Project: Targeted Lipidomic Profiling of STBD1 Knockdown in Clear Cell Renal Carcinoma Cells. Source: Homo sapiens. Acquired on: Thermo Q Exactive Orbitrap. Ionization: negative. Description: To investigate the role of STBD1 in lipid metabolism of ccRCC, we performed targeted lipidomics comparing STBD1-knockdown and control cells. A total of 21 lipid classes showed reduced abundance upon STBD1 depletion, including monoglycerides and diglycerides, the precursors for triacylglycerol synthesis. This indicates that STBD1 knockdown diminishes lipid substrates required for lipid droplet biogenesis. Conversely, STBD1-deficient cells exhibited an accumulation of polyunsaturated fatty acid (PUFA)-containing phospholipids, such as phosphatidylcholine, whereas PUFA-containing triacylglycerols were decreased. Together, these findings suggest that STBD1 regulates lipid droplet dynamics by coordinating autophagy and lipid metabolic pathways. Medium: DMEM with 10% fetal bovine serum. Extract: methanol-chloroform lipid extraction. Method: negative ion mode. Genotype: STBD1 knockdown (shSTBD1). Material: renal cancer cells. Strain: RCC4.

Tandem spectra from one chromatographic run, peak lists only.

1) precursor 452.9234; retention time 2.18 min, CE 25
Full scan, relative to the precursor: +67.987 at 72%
83.580 24.4%,
89.652 24.0%,
90.935 27.5%,
93.706 22.2%,
97.479 72.6%,
112.984 100.0%,
131.613 25.7%,
266.266 27.2%

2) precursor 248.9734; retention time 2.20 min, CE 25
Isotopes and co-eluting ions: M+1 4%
248.919 0.7%,
248.973 100.0%,
249.016 0.6%,
249.027 0.7%

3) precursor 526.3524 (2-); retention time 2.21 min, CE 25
97.475 13.7%,
97.481 23.1%,
116.085 13.8%,
147.914 12.7%,
158.746 12.7%,
240.689 13.7%,
298.191 13.4%,
437.421 15.8%,
466.331 100.0%,
466.388 15.5%

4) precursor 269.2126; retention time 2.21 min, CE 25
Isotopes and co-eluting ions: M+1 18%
247.104 8.2%,
269.213 100.0%

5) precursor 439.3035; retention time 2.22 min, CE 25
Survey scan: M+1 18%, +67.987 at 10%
84.308 9.2%,
84.314 9.5%,
141.318 8.8%,
206.686 9.3%,
223.462 11.5%,
439.302 100.0%

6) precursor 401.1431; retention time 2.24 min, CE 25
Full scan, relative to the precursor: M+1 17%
98.049 24.0%,
99.924 100.0%,
100.932 27.6%,
109.094 24.9%,
115.919 57.6%,
116.927 39.2%,
125.828 28.8%,
175.150 30.6%,
318.928 24.7%,
401.144 41.4%

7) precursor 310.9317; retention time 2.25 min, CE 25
114.052 9.4%,
146.960 12.4%,
174.955 100.0%

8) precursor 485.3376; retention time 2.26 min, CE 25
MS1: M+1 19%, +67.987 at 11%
117.016 17.1%,
217.805 16.0%,
288.293 100.0%,
297.006 21.1%,
307.251 17.9%,
346.005 19.6%,
485.335 27.1%

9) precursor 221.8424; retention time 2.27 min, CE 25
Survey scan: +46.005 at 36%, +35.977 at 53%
123.901 14.3%,
162.838 14.2%,
221.842 100.0%

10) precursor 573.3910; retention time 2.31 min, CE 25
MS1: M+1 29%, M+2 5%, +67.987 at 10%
97.478 21.3%,
99.366 14.6%,
103.683 13.1%,
212.352 12.0%,
288.293 100.0%,
353.494 14.8%,
513.370 78.6%

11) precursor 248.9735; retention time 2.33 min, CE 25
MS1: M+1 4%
112.984 0.7%,
248.973 100.0%

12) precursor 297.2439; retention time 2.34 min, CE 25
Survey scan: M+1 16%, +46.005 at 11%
86.845 10.8%,
97.475 16.8%,
97.481 19.4%,
100.157 9.8%,
151.732 10.4%,
190.716 11.2%,
241.723 10.7%,
273.874 10.4%,
292.529 10.6%,
297.243 100.0%

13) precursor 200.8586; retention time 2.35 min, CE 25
75.007 3.4%,
99.924 19.2%,
115.920 1.7%,
139.076 1.4%,
139.112 6.2%,
143.106 1.2%,
157.086 2.3%,
183.102 2.2%,
200.859 100.0%

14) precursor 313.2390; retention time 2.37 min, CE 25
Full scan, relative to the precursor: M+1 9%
75.007 100.0%,
115.919 49.2%,
151.124 44.2%,
313.237 79.5%

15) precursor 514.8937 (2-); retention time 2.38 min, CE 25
75.336 42.5%,
80.738 42.9%,
97.479 100.0%,
101.363 44.8%,
128.332 39.2%,
134.001 39.8%,
174.956 98.8%,
242.945 95.4%,
499.959 51.5%,
564.085 51.6%

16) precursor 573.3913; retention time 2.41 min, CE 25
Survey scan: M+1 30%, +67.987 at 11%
97.480 25.7%,
139.353 17.3%,
288.293 80.7%,
402.946 21.6%,
513.368 100.0%

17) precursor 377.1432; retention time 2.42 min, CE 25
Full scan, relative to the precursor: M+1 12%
89.105 34.8%,
99.924 58.4%,
110.934 43.3%,
116.927 51.2%,
130.055 39.3%,
208.040 38.2%,
319.777 38.6%,
377.142 100.0%

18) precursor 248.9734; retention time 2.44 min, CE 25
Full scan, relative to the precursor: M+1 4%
112.984 0.7%,
248.973 100.0%

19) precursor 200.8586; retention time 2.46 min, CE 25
75.007 1.7%,
90.917 1.4%,
99.924 20.0%,
107.971 1.5%,
115.920 1.5%,
139.076 1.4%,
139.112 5.2%,
157.087 1.8%,
183.103 3.0%,
200.859 100.0%

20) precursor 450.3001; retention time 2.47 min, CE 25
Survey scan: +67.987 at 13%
86.591 18.3%,
88.638 14.6%,
97.453 14.8%,
97.480 21.8%,
155.895 14.3%,
196.037 20.5%,
278.509 16.2%,
450.299 100.0%

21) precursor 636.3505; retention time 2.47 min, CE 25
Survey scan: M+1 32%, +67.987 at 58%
88.895 13.5%,
112.984 100.0%,
142.064 14.5%,
175.160 14.5%,
191.901 18.8%,
517.211 16.2%

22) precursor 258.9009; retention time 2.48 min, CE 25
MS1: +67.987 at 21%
99.924 14.5%,
146.938 4.4%,
190.153 3.8%,
200.858 100.0%,
217.967 3.3%,
254.186 3.5%

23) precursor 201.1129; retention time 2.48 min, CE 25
75.007 10.6%,
97.028 10.4%,
99.925 94.1%,
115.920 10.8%,
139.112 39.0%,
156.894 9.6%,
181.857 7.3%,
183.103 14.5%,
201.113 100.0%

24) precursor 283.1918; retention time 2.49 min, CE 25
124.841 42.3%,
155.041 35.1%,
283.193 100.0%

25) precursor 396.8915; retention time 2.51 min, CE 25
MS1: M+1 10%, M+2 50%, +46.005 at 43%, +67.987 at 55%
80.115 25.5%,
90.932 32.9%,
102.932 47.5%,
146.923 99.7%,
192.929 100.0%,
240.067 35.4%,
267.156 30.6%

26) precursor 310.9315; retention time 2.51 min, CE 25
86.552 7.1%,
97.479 9.4%,
101.488 7.2%,
115.781 7.2%,
117.373 7.4%,
121.528 7.4%,
134.612 7.5%,
146.961 9.1%,
174.955 100.0%

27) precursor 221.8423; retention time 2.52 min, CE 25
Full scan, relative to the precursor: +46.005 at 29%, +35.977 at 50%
123.900 9.6%,
151.111 8.5%,
154.062 12.9%,
161.893 8.6%,
162.839 13.0%,
221.842 100.0%

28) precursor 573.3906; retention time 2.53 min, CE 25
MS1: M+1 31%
84.100 49.1%,
92.115 46.0%,
109.037 51.3%,
232.035 52.1%,
288.293 100.0%,
394.339 51.8%,
417.739 53.8%

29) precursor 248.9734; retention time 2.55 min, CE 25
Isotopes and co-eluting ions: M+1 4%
112.984 0.7%,
248.973 100.0%

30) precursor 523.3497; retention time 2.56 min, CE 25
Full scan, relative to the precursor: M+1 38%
76.997 52.9%,
97.479 100.0%,
98.555 57.9%,
121.757 57.5%,
144.983 58.5%,
184.671 56.7%,
278.360 64.9%,
399.166 69.4%

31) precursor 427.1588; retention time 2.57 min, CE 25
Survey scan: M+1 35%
99.924 100.0%,
100.932 36.0%,
115.919 74.1%,
116.927 34.6%,
427.157 37.6%

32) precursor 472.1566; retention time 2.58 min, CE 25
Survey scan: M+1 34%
82.945 43.3%,
99.924 69.8%,
115.919 100.0%,
173.854 47.3%

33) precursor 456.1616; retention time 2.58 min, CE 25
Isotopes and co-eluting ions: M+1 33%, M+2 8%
95.039 86.3%,
99.924 100.0%,
109.065 86.5%,
131.030 74.9%,
153.102 74.7%,
278.973 100.0%,
340.352 88.8%

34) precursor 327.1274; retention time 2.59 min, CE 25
75.006 2.9%,
99.924 10.9%,
100.932 4.6%,
115.919 8.9%,
116.927 36.3%,
144.922 2.9%,
146.938 5.8%,
283.137 3.3%,
315.126 4.5%,
327.127 100.0%

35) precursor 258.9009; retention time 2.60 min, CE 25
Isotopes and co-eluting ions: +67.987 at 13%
99.924 15.3%,
125.949 3.1%,
146.938 4.2%,
200.830 4.9%,
200.858 100.0%,
215.816 4.7%

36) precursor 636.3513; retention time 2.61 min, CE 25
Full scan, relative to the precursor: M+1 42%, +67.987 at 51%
112.984 100.0%,
293.904 34.7%,
297.810 27.9%,
366.293 36.5%

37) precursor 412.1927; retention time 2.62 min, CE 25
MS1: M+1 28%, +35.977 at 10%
99.924 38.1%,
155.951 41.2%,
363.860 17.0%,
412.192 100.0%

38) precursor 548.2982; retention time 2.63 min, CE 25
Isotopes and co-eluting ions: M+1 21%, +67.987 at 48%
143.870 17.1%,
182.813 17.3%,
273.153 17.9%,
283.264 100.0%,
478.278 18.1%,
480.310 84.5%,
518.832 20.9%

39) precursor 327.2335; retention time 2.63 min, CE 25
99.925 27.1%,
100.932 11.7%,
115.919 23.1%,
116.927 100.0%,
117.935 5.0%,
146.938 7.2%,
272.130 4.4%,
283.138 15.1%,
293.710 4.6%,
315.125 10.8%

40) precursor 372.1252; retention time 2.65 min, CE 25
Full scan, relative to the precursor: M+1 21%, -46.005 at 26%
99.924 91.9%,
115.919 100.0%,
119.145 38.4%,
165.108 38.5%,
327.126 76.1%

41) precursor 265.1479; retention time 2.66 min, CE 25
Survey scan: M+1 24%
138.898 11.3%,
219.846 14.0%,
265.147 100.0%

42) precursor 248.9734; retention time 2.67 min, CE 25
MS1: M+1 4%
112.984 0.8%,
248.973 100.0%

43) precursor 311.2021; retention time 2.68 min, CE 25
146.961 8.4%,
174.955 100.0%,
174.998 7.0%,
246.772 6.7%,
249.945 6.5%,
262.792 8.2%

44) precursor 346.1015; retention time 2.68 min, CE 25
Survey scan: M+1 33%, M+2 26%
81.337 30.0%,
90.956 28.1%,
97.480 44.9%,
129.759 25.6%,
137.569 29.7%,
147.606 28.6%,
168.540 36.0%,
310.124 66.9%,
346.101 100.0%

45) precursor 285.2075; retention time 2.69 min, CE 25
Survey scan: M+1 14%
87.948 32.2%,
285.207 100.0%

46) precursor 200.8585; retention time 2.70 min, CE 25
75.007 3.1%,
97.028 4.1%,
99.924 21.1%,
115.919 2.1%,
131.006 1.6%,
139.112 6.3%,
165.168 1.6%,
183.066 2.3%,
183.102 4.7%,
200.859 100.0%

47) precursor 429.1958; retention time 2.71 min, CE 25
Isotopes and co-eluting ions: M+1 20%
99.925 27.4%,
115.919 100.0%,
116.927 43.8%,
130.119 20.2%,
154.944 26.4%,
172.954 78.8%

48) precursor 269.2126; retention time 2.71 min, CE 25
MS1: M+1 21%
133.953 6.5%,
269.212 100.0%

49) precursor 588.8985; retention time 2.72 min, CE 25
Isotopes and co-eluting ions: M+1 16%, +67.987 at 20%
105.096 42.4%,
112.984 100.0%,
187.058 48.0%,
467.539 42.7%,
566.162 48.7%

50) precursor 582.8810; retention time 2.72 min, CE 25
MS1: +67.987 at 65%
158.181 33.3%,
242.941 41.3%,
284.753 30.2%,
355.229 33.8%,
581.247 71.4%,
581.341 100.0%

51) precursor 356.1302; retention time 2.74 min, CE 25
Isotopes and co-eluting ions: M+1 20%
99.924 53.8%,
115.919 28.6%,
116.927 26.0%,
142.833 23.5%,
330.150 100.0%

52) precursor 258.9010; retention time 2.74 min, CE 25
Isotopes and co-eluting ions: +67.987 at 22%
99.924 15.5%,
146.938 6.8%,
152.198 7.0%,
160.802 6.4%,
193.874 6.3%,
200.858 100.0%

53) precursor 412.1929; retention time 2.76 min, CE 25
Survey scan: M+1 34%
75.011 10.3%,
99.924 21.1%,
132.001 12.6%,
155.951 51.0%,
234.282 11.3%,
353.856 11.3%,
412.192 100.0%

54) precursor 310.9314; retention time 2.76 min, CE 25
120.156 5.7%,
146.960 7.8%,
174.955 100.0%

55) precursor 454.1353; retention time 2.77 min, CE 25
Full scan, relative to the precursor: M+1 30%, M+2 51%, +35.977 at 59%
77.942 22.1%,
125.872 37.9%,
146.871 19.8%,
187.236 22.9%,
210.139 20.9%,
306.276 20.8%,
381.105 100.0%

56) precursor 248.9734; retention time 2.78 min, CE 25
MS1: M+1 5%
112.984 0.9%,
248.973 100.0%

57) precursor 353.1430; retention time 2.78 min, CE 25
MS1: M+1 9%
99.924 17.2%,
100.932 4.7%,
113.065 2.9%,
115.919 7.8%,
116.927 38.4%,
309.152 5.6%,
341.146 5.7%,
353.143 100.0%

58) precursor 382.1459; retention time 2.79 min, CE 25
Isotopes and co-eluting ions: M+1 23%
75.875 15.6%,
99.924 29.3%,
109.112 18.1%,
115.919 36.1%,
116.927 51.7%,
156.900 16.7%,
275.081 21.8%,
320.147 17.2%,
356.165 100.0%

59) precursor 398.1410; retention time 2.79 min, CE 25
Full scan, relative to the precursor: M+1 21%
99.924 100.0%,
115.919 63.9%,
187.230 45.8%,
202.843 39.4%,
314.879 40.9%,
353.142 72.2%

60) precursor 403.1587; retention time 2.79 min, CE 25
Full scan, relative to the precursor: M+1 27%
84.923 14.2%,
99.925 98.6%,
115.919 42.7%,
116.927 44.8%,
403.158 100.0%

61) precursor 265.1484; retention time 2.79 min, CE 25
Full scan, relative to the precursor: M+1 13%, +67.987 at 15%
97.476 17.9%,
97.481 10.1%,
106.231 8.8%,
125.317 8.5%,
146.307 9.5%,
222.619 10.3%,
224.901 9.2%,
265.148 100.0%

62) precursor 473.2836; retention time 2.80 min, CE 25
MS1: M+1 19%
80.423 19.4%,
473.282 100.0%

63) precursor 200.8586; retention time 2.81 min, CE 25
75.007 2.8%,
97.028 4.4%,
99.924 19.5%,
102.011 2.3%,
115.965 2.3%,
139.112 12.1%,
157.087 3.7%,
158.893 2.6%,
183.102 8.1%,
200.859 100.0%

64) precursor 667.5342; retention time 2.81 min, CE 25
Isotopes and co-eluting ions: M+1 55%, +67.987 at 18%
255.233 100.0%,
294.955 5.3%,
410.828 5.0%,
540.562 5.4%,
667.536 16.5%

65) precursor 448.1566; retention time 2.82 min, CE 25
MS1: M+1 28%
99.924 97.9%,
170.066 83.1%,
174.046 98.9%,
227.156 100.0%,
414.044 89.8%

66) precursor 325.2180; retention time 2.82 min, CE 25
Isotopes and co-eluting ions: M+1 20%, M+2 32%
80.108 12.6%,
139.870 16.3%,
151.920 15.6%,
245.873 15.3%,
325.217 100.0%

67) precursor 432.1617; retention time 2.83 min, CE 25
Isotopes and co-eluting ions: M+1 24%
126.926 90.4%,
333.093 76.2%,
378.888 100.0%,
396.208 80.5%

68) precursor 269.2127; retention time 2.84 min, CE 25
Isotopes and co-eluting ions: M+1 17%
161.837 6.5%,
269.212 100.0%

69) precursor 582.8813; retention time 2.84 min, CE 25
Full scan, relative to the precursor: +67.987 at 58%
144.932 46.5%,
174.955 100.0%,
175.031 36.3%,
193.244 40.6%,
242.943 87.8%,
427.249 41.9%,
450.456 42.5%,
479.331 43.0%

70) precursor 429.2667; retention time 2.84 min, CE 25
100.932 29.4%,
115.919 100.0%,
134.939 7.0%,
172.954 14.1%,
204.018 5.9%

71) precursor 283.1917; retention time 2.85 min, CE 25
234.878 36.6%,
283.192 100.0%

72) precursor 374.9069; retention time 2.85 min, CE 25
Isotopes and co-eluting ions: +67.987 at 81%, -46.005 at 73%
85.578 44.1%,
91.259 48.2%,
97.479 65.0%,
102.955 100.0%,
115.498 42.0%,
124.370 41.5%

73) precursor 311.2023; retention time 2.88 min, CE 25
75.905 6.5%,
121.982 6.9%,
146.084 7.7%,
146.961 9.0%,
149.096 11.4%,
170.926 6.7%,
174.955 100.0%,
177.078 6.4%,
198.103 7.0%

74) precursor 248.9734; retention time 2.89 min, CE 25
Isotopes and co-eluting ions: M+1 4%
112.984 0.9%,
248.973 100.0%

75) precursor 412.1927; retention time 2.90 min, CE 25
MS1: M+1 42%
128.129 31.0%,
155.952 58.1%,
218.993 36.6%,
412.193 100.0%

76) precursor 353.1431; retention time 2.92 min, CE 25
99.925 11.0%,
115.919 12.8%,
116.927 41.7%,
171.987 5.8%,
253.920 5.7%,
309.153 6.2%,
333.196 5.9%,
353.142 100.0%

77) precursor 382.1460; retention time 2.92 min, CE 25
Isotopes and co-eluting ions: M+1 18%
164.140 87.7%,
204.872 100.0%,
216.876 90.6%,
356.169 93.5%

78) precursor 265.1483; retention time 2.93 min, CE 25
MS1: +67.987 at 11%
219.844 19.3%,
228.131 13.1%,
265.148 100.0%

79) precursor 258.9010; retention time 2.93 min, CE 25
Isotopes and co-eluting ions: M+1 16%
99.924 14.9%,
146.938 9.1%,
161.083 6.1%,
200.859 100.0%,
225.164 6.4%

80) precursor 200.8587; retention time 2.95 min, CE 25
75.007 5.3%,
82.006 2.5%,
97.028 4.4%,
99.924 22.2%,
115.920 3.1%,
139.112 11.9%,
157.087 4.1%,
168.009 2.6%,
183.102 5.6%,
200.859 100.0%

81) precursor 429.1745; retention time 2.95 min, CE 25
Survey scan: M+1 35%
99.924 100.0%,
100.931 24.4%,
115.919 43.7%,
116.927 59.4%,
173.174 13.6%,
359.653 16.2%,
429.172 72.4%

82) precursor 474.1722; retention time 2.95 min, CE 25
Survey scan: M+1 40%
97.480 98.4%,
99.924 100.0%,
145.604 41.6%

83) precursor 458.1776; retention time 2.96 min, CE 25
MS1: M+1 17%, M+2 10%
97.475 100.0%,
103.032 92.3%,
147.614 98.9%,
400.803 96.9%,
455.227 87.4%

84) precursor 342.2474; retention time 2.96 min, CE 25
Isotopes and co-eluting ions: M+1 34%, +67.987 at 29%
75.641 66.1%,
78.315 59.2%,
97.478 100.0%,
99.924 82.2%,
189.026 58.7%,
261.119 56.0%

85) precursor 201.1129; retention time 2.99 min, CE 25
97.027 6.2%,
99.925 51.8%,
139.112 24.6%,
143.106 7.9%,
145.162 5.9%,
183.102 10.0%,
201.113 100.0%

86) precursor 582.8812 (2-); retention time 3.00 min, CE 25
97.478 100.0%,
131.804 42.8%,
174.956 71.9%,
231.136 43.5%,
240.335 47.6%,
241.988 45.3%,
356.322 49.4%,
371.293 43.8%,
650.770 48.1%,
949.334 50.1%

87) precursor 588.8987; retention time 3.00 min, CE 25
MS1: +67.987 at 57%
97.480 100.0%,
106.542 74.7%,
180.972 75.0%,
273.423 72.9%,
386.960 85.2%,
542.329 76.3%

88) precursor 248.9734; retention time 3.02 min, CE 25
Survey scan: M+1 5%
112.984 0.8%,
248.973 100.0%

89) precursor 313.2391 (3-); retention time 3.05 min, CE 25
75.007 75.5%,
97.476 36.1%,
97.481 38.4%,
114.935 31.0%,
149.773 25.9%,
244.897 31.9%,
263.525 25.3%,
263.555 25.4%,
280.316 25.1%,
313.238 100.0%

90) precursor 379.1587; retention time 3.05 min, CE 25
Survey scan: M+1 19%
99.925 29.6%,
100.932 4.5%,
115.919 14.2%,
116.927 40.1%,
174.955 54.6%,
242.943 8.0%,
335.168 6.1%,
367.160 2.9%,
375.125 5.1%,
379.158 100.0%

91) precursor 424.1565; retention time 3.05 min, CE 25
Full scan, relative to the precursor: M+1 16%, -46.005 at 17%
84.101 32.8%,
99.924 100.0%,
115.919 52.2%,
144.923 43.6%,
171.804 35.8%,
379.157 73.9%

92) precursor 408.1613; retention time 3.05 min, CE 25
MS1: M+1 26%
80.921 66.1%,
116.927 100.0%,
134.156 68.3%,
382.182 92.8%

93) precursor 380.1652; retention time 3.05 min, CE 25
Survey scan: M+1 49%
99.924 100.0%,
100.924 10.6%,
100.931 5.9%,
109.003 5.3%,
109.953 5.3%,
116.927 15.3%,
117.927 7.6%,
174.955 8.0%,
380.161 64.4%

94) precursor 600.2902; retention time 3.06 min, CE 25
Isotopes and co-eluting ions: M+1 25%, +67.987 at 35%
114.136 44.8%,
131.907 46.3%,
199.106 45.0%,
369.750 51.4%,
414.220 55.7%,
464.315 100.0%,
472.771 45.6%

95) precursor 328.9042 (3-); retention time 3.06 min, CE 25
84.263 25.3%,
97.576 25.6%,
102.932 33.4%,
107.395 33.7%,
146.922 94.6%,
192.928 83.2%,
243.647 25.9%,
312.606 25.7%,
369.866 26.2%,
581.328 100.0%

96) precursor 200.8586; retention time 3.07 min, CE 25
75.007 3.5%,
97.028 4.1%,
99.924 20.5%,
115.920 3.5%,
139.075 4.1%,
139.112 12.9%,
156.894 3.8%,
157.123 3.7%,
183.102 3.8%,
200.859 100.0%

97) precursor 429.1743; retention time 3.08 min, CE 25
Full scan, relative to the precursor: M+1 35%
83.917 62.6%,
99.924 100.0%,
246.248 70.1%,
268.801 70.4%,
429.172 82.2%

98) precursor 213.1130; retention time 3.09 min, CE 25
118.922 78.6%,
169.123 30.3%,
177.903 30.9%,
213.113 100.0%

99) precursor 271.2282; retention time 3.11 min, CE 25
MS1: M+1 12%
89.928 15.0%,
166.903 16.5%,
205.790 14.8%,
216.872 14.5%,
244.950 14.9%,
271.227 100.0%

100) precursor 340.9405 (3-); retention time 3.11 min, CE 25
75.007 22.4%,
97.477 32.4%,
100.932 33.0%,
115.920 32.3%,
158.975 65.4%,
222.840 100.0%,
277.025 16.6%,
297.243 51.2%,
477.289 16.8%,
974.740 16.9%
